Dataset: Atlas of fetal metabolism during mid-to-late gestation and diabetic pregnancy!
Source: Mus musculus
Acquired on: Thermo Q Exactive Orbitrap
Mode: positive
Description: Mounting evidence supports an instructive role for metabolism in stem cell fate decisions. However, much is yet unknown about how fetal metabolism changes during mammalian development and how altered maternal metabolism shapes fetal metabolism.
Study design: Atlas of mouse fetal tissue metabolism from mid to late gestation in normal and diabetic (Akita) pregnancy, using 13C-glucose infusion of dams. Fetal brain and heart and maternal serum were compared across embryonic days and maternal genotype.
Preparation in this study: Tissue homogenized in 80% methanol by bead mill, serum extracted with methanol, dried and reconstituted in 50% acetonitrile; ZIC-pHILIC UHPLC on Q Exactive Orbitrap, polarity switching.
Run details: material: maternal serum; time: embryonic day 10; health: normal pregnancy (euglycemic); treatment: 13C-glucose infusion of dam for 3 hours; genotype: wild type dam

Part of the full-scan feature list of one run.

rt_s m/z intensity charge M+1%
546 125.071 3.8e4 - -
546 207.159 3.4e4 - -
546 100.076 3.3e4 - -
546 199.169 3.1e4 - -
546 706.971 3.0e4 - -
546 530.035 2.6e4 - -
549 365.154 3.7e5 - -
549 728.956 7.7e4 - -
549 297.019 4.4e4 - -
549 391.283 3.9e4 - -
549 650.952 3.6e4 - -
549 748.926 3.4e4 - -
549 315.008 3.3e4 - -
549 160.096 2.7e4 - -
549 204.123 2.3e4 - -
553 191.102 3.0e5 - -
553 74.097 1.3e5 - -
553 209.076 1.1e5 - -
553 192.078 8.6e4 - -
553 191.980 7.5e4 - -
553 166.143 2.5e4 - -
556 256.165 1.2e5 - -
556 147.112 6.3e4 - -
556 219.174 5.3e4 - -
559 504.184 2.3e5 - -
568 427.094 3.2e5 - -
568 160.052 2.4e5 - -
568 70.065 2.3e5 - -
568 73.399 2.3e5 - -
568 88.036 2.0e5 - -
571 723.070 3.5e5 - -
571 86.059 2.5e5 - -
574 101.046 2.0e5 - -
582 175.144 3.0e5 - -
585 86.059 2.6e5 - -
588 114.055 2.8e5 - -
591 372.070 1.8e5 - -
593 247.166 1.4e5 - -
597 472.008 1.9e5 - -
597 212.127 8.6e4 - -
600 504.184 3.5e5 - -
600 147.112 3.2e5 - -
600 194.084 2.7e5 - -
600 617.178 1.3e5 1 24
603 292.969 3.0e5 - -
603 275.087 2.8e5 1 11
603 212.062 9.2e4 - -
603 152.047 7.8e4 - -
603 199.180 7.5e4 - -
603 212.175 7.2e4 - -
603 212.085 6.1e4 - -
603 400.243 5.8e4 - -
603 526.166 4.7e4 - -
603 119.090 3.3e4 - -
603 166.143 2.5e4 - -
607 337.122 1.8e5 - -
607 337.061 5.4e4 - -
607 820.039 4.3e4 - -
607 147.076 4.0e4 - -
607 353.025 3.9e4 - -
607 283.281 3.9e4 - -
607 120.065 3.1e4 - -
607 304.247 2.8e4 - -
607 280.262 2.6e4 - -
607 212.113 2.4e4 - -
607 257.150 2.2e4 - -
607 148.060 2.0e4 - -
610 256.165 8.2e4 - -
610 721.101 8.2e4 - -
610 394.144 7.4e4 - -
610 311.198 4.9e4 - -
610 727.118 3.8e4 - -
610 172.152 3.5e4 - -
610 299.304 2.6e4 - -
610 363.034 2.4e4 - -
613 711.124 1.7e5 - -
613 307.082 1.6e5 - -
613 212.012 8.3e4 - -
613 124.087 5.1e4 - -
613 527.945 3.4e4 - -
613 228.195 2.6e4 - -
613 160.097 2.2e4 - -
613 217.179 2.2e4 - -
613 252.144 1.9e4 - -
613 277.199 1.9e4 - -
613 248.095 1.8e4 - -
613 143.081 1.7e4 - -
616 172.133 6.2e4 - -
616 523.084 4.7e4 - -
616 413.032 3.9e4 - -
616 107.070 1.8e4 - -
619 248.021 2.7e5 - -
619 133.028 2.1e5 - -
619 429.010 1.7e5 1 15
619 371.019 8.1e4 - -
619 230.994 5.7e4 - -
619 212.059 5.0e4 - -
619 363.014 4.8e4 - -
619 625.913 3.9e4 - -
619 388.045 3.0e4 - -
619 146.081 2.0e4 - -
619 548.960 2.0e4 - -
619 235.168 1.5e4 - -
619 282.221 1.4e4 - -
619 179.009 1.3e4 - -
619 203.102 1.3e4 - -
623 252.976 1.7e5 - -
623 137.983 1.7e5 - -
623 367.970 5.8e4 - -
623 235.950 5.0e4 - -
623 112.087 3.7e4 - -
623 195.122 3.2e4 - -
623 250.017 2.6e4 - -
623 153.957 2.5e4 - -
623 372.925 2.4e4 - -
623 231.116 1.9e4 - -
623 306.026 1.6e4 - -
623 169.133 1.4e4 - -
623 129.066 1.3e4 - -
626 331.073 7.5e4 - -
626 257.931 7.5e4 - -
626 176.961 6.7e4 - -
626 435.028 5.6e4 - -
626 192.050 4.6e4 - -
626 212.015 3.8e4 - -
626 193.988 3.3e4 - -
626 262.887 3.2e4 - -
626 313.175 3.1e4 - -
626 240.905 2.3e4 - -
626 450.991 2.1e4 - -
626 183.965 1.9e4 - -
626 554.977 1.4e4 - -
626 118.069 1.3e4 - -
629 293.155 2.0e5 - -
629 142.938 1.0e5 - -
629 163.132 6.7e4 - -
629 241.154 4.7e4 - -
629 198.943 4.1e4 - -
629 212.086 3.9e4 - -
629 158.081 2.6e4 - -
629 158.912 2.5e4 - -
629 248.169 1.4e4 - -
632 239.138 2.6e5 - -
632 175.090 1.1e5 1 11
632 444.030 9.0e4 - -
632 156.076 8.8e4 - -
632 293.026 4.1e4 - -
632 212.130 4.1e4 - -
632 122.081 4.0e4 - -
632 229.081 3.1e4 - -
632 451.003 1.6e4 - -
632 337.048 1.2e4 - -
632 332.184 1.2e4 - -
632 174.127 1.1e4 - -
632 145.097 1.0e4 - -
632 238.179 9.6e3 - -
635 190.107 1.1e5 - -
635 337.060 6.5e4 - -
635 173.092 4.0e4 - -
635 334.964 2.8e4 - -
635 169.122 2.7e4 - -
635 158.117 2.2e4 - -
635 280.162 1.4e4 - -
635 401.246 1.2e4 - -
635 189.148 1.0e4 - -
639 274.103 5.2e4 - -
639 623.133 3.1e4 - -
639 208.190 3.0e4 - -
639 383.216 2.6e4 - -
639 78.769 2.0e4 - -
639 189.131 2.0e4 - -
639 177.112 1.4e4 - -
639 290.268 1.3e4 - -
639 393.055 1.3e4 - -
639 614.179 1.2e4 - -
639 344.013 1.2e4 - -
642 218.085 6.0e4 - -
642 314.929 6.0e4 - -
642 164.128 3.1e4 - -
642 256.263 2.3e4 - -
642 413.043 1.9e4 - -
642 529.089 1.9e4 - -
642 334.974 1.6e4 - -
642 432.236 1.4e4 - -
642 236.095 1.3e4 - -
642 435.038 1.1e4 - -
642 115.075 1.0e4 - -
642 394.000 9.8e3 - -
642 160.133 9.0e3 - -
642 220.182 8.6e3 - -
645 212.067 2.3e5 - -
645 509.171 1.8e5 1 20
645 193.034 1.5e5 - -
645 293.150 1.5e5 - -
645 213.071 8.2e4 - -
645 147.028 7.4e4 - -
645 293.227 6.9e4 - -
645 523.070 6.2e4 1 41
645 194.037 5.3e4 - -
645 293.036 4.6e4 - -
